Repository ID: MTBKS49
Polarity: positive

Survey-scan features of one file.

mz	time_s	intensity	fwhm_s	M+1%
294.872	1108	4.3e1	3	-
263.861	1108	4.1e1	4	-
285.845	1108	2.6e1	6	-
490.739	1109	5.3e1	16	-
149.935	1109	5.0e1	3	-
399.746	1109	3.9e1	6	-
147.954	1109	3.7e1	6	-
144.959	1109	2.8e1	5	-
605.638	1109	2.4e1	5	-
381.834	1109	7.6e1	25	-
489.742	1109	6.9e1	7	-
345.893	1109	3.2e1	12	-
431.740	1110	2.5e1	2	-
183.960	1110	2.5e1	4	-
347.895	1110	3.3e1	4	-
544.655	1110	2.7e1	4	-
400.744	1110	2.5e1	8	-
550.652	1110	2.5e1	6	-
347.808	1110	2.3e1	2	-
377.833	1111	5.4e1	4	-
491.734	1111	5.3e1	5	-
445.747	1111	3.1e1	4	-
302.862	1111	4.6e1	3	-
344.813	1111	4.4e1	6	-
131.929	1111	3.4e1	21	-
357.825	1111	2.6e1	3	-
386.837	1112	8.7e1	22	-
378.837	1112	6.2e1	18	-
298.861	1112	5.1e1	12	-
297.078	1112	5.0e1	14	-
248.857	1112	3.3e1	5	-
281.856	1112	2.8e1	6	-
341.811	1112	7.0e1	26	-
407.755	1112	3.6e1	6	-
485.738	1113	5.0e1	5	-
340.812	1113	3.8e1	10	-
338.810	1113	3.7e1	18	-
448.762	1113	3.0e1	4	-
149.023	1113	2.4e1	7	-
342.809	1113	4.7e1	4	-
299.874	1113	2.7e1	6	-
487.744	1114	5.1e1	2	-
376.838	1114	3.6e1	5	-
484.738	1114	3.4e1	7	-
146.957	1114	2.7e1	6	-
491.736	1114	5.6e1	8	-
183.963	1114	3.0e1	6	-
345.895	1114	2.9e1	10	-
178.990	1114	2.8e1	6	-
347.900	1115	3.3e1	12	-
494.727	1115	2.5e1	4	-
398.745	1115	2.3e1	6	-
259.854	1115	7.1e1	11	-
403.752	1115	4.0e1	5	-
147.951	1115	3.6e1	8	-
187.978	1115	3.1e1	5	-
299.858	1115	2.7e1	5	-
300.869	1116	5.1e1	6	-
117.961	1116	3.9e1	3	-
185.984	1116	3.5e1	7	-
605.622	1116	2.6e1	6	-
493.727	1116	3.2e1	4	-
117.935	1116	3.2e1	5	-
338.815	1116	3.1e1	9	-
447.754	1116	2.6e1	5	-
345.811	1117	4.9e1	7	-
257.848	1117	4.5e1	4	-
408.767	1117	3.6e1	6	-
255.850	1117	3.2e1	6	-
103.961	1117	3.1e1	10	-
156.967	1117	3.2e1	11	-
708.544	1117	2.7e1	5	-
246.857	1118	6.5e1	6	-
488.732	1118	5.8e1	9	-
345.807	1118	4.8e1	11	-
146.955	1118	2.7e1	4	-
343.893	1118	2.5e1	3	-
384.832	1119	8.6e1	27	-
257.851	1119	5.7e1	8	-
387.841	1119	3.4e1	7	-
300.864	1119	5.0e1	7	-
118.943	1119	4.9e1	47	-
407.745	1119	3.5e1	5	-
261.850	1119	3.2e1	3	-
289.882	1119	2.9e1	2	-
445.760	1119	2.6e1	3	-
399.742	1119	2.5e1	5	-
385.835	1120	7.9e1	25	-
489.739	1120	6.4e1	7	-
297.078	1120	5.7e1	9	-
404.740	1120	3.6e1	4	-
285.844	1121	2.5e1	3	-
142.989	1121	6.6e1	29	-
489.748	1121	6.0e1	4	-
178.987	1121	3.1e1	3	-
117.933	1121	3.1e1	6	-
337.813	1121	3.0e1	6	-
342.806	1122	4.4e1	3	-
248.861	1122	3.0e1	7	-
361.827	1122	2.6e1	3	-
